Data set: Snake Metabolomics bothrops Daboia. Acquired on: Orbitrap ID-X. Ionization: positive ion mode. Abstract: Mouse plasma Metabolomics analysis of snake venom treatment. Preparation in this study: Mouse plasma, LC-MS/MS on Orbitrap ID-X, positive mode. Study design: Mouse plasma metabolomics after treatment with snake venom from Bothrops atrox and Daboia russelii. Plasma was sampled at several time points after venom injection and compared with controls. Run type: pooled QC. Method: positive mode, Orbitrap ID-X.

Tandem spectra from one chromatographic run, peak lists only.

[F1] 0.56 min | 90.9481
m/z & Int. \\
55.9346 & 21 \\
57.9350 & 8 \\
59.9304 & 5 \\
72.9374 & 100 \\
79.0985 & 2 \\
90.9479 & 79 \\

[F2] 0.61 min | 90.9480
m/z & Int. \\
55.0853 & 3 \\
55.9346 & 15 \\
57.9350 & 6 \\
59.9306 & 4 \\
72.9374 & 95 \\
90.9480 & 100 \\

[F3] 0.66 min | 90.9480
m/z & Int. \\
55.9346 & 21 \\
57.9350 & 6 \\
72.9374 & 100 \\
90.9479 & 82 \\

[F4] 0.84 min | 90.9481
m/z & Int. \\
55.9346 & 19 \\
72.9374 & 100 \\
90.9480 & 87 \\

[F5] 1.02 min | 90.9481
m/z & Int. \\
55.9346 & 15 \\
72.9374 & 100 \\
90.9479 & 91 \\

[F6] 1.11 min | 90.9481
m/z & Int. \\
55.9346 & 20 \\
72.9374 & 100 \\
90.9480 & 86 \\

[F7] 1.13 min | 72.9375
m/z & Int. \\
53.9393 & 6 \\
54.9471 & 7 \\
55.0544 & 11 \\
55.9346 & 67 \\
70.9420 & 17 \\
71.0945 & 3 \\
72.9374 & 100 \\

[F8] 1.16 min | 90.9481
m/z & Int. \\
55.9346 & 20 \\
72.9374 & 100 \\
90.9480 & 89 \\

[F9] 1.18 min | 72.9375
m/z & Int. \\
53.9393 & 10 \\
54.9471 & 12 \\
55.0544 & 22 \\
55.7768 & 5 \\
55.9346 & 53 \\
59.7936 & 7 \\
70.9419 & 8 \\
72.9374 & 100 \\

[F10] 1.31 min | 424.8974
m/z & Int. \\
90.9769 & 100 \\
220.9347 & 62 \\
288.9222 & 39 \\

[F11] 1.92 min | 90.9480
m/z & Int. \\
55.9346 & 14 \\
72.9373 & 100 \\
90.9479 & 77 \\

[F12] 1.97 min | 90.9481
m/z & Int. \\
55.9347 & 17 \\
62.9675 & 6 \\
72.9374 & 100 \\
90.9479 & 97 \\

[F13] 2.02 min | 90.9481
m/z & Int. \\
52.3976 & 5 \\
53.4052 & 4 \\
55.9346 & 24 \\
56.0924 & 5 \\
72.5515 & 5 \\
72.9374 & 100 \\
90.9480 & 77 \\

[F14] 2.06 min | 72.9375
m/z & Int. \\
53.0387 & 4 \\
54.0421 & 3 \\
55.0544 & 100 \\
56.0497 & 31 \\
56.0578 & 75 \\
57.0530 & 17 \\
57.0575 & 68 \\
58.0608 & 37 \\
72.9375 & 2 \\

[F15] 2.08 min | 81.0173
m/z & Int. \\
63.0067 & 15 \\
64.0145 & 6 \\
64.9859 & 5 \\
65.9938 & 100 \\
81.0173 & 54 \\

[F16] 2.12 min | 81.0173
m/z & Int. \\
63.0067 & 16 \\
64.0145 & 6 \\
64.9860 & 4 \\
65.9938 & 100 \\
81.0173 & 52 \\

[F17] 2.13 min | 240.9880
m/z & Int. \\
56.9650 & 4 \\
84.9599 & 100 \\
102.9705 & 15 \\
120.9810 & 3 \\
134.9789 & 3 \\
162.9739 & 22 \\
180.9844 & 34 \\
198.9950 & 2 \\

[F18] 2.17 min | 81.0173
m/z & Int. \\
63.0067 & 15 \\
64.0145 & 6 \\
64.9859 & 5 \\
65.9938 & 100 \\
81.0173 & 52 \\

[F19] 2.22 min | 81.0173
m/z & Int. \\
63.0066 & 16 \\
64.0145 & 7 \\
64.9859 & 5 \\
65.9937 & 100 \\
81.0172 & 54 \\

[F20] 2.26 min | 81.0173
m/z & Int. \\
63.0066 & 16 \\
64.0144 & 7 \\
64.9859 & 4 \\
65.9937 & 100 \\
81.0172 & 54 \\

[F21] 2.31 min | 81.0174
m/z & Int. \\
63.0066 & 17 \\
64.0145 & 6 \\
64.9859 & 5 \\
65.9937 & 100 \\
81.0172 & 53 \\

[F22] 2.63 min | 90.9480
m/z & Int. \\
53.0436 & 5 \\
55.9346 & 14 \\
62.0868 & 6 \\
72.9374 & 100 \\
90.9480 & 87 \\

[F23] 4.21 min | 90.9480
m/z & Int. \\
55.9346 & 20 \\
56.0666 & 7 \\
72.9374 & 100 \\
90.9479 & 67 \\

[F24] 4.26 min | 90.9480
m/z & Int. \\
55.9346 & 16 \\
57.9350 & 6 \\
72.9373 & 100 \\
90.9479 & 64 \\

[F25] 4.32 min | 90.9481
m/z & Int. \\
55.9346 & 11 \\
64.9328 & 5 \\
72.9373 & 100 \\
90.9480 & 73 \\

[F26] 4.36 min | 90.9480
m/z & Int. \\
52.0112 & 6 \\
55.9346 & 17 \\
72.9374 & 100 \\
84.0102 & 5 \\
90.9480 & 85 \\

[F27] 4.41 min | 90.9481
m/z & Int. \\
55.9346 & 21 \\
72.9374 & 100 \\
90.9479 & 82 \\

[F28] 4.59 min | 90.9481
m/z & Int. \\
55.9346 & 19 \\
57.9349 & 11 \\
71.8915 & 5 \\
72.9374 & 100 \\
90.9480 & 75 \\

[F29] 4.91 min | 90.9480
m/z & Int. \\
55.9346 & 12 \\
62.0874 & 7 \\
72.9374 & 100 \\
90.9480 & 76 \\

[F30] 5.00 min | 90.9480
m/z & Int. \\
55.9345 & 17 \\
57.9350 & 8 \\
59.9305 & 8 \\
72.9373 & 100 \\
90.9479 & 71 \\
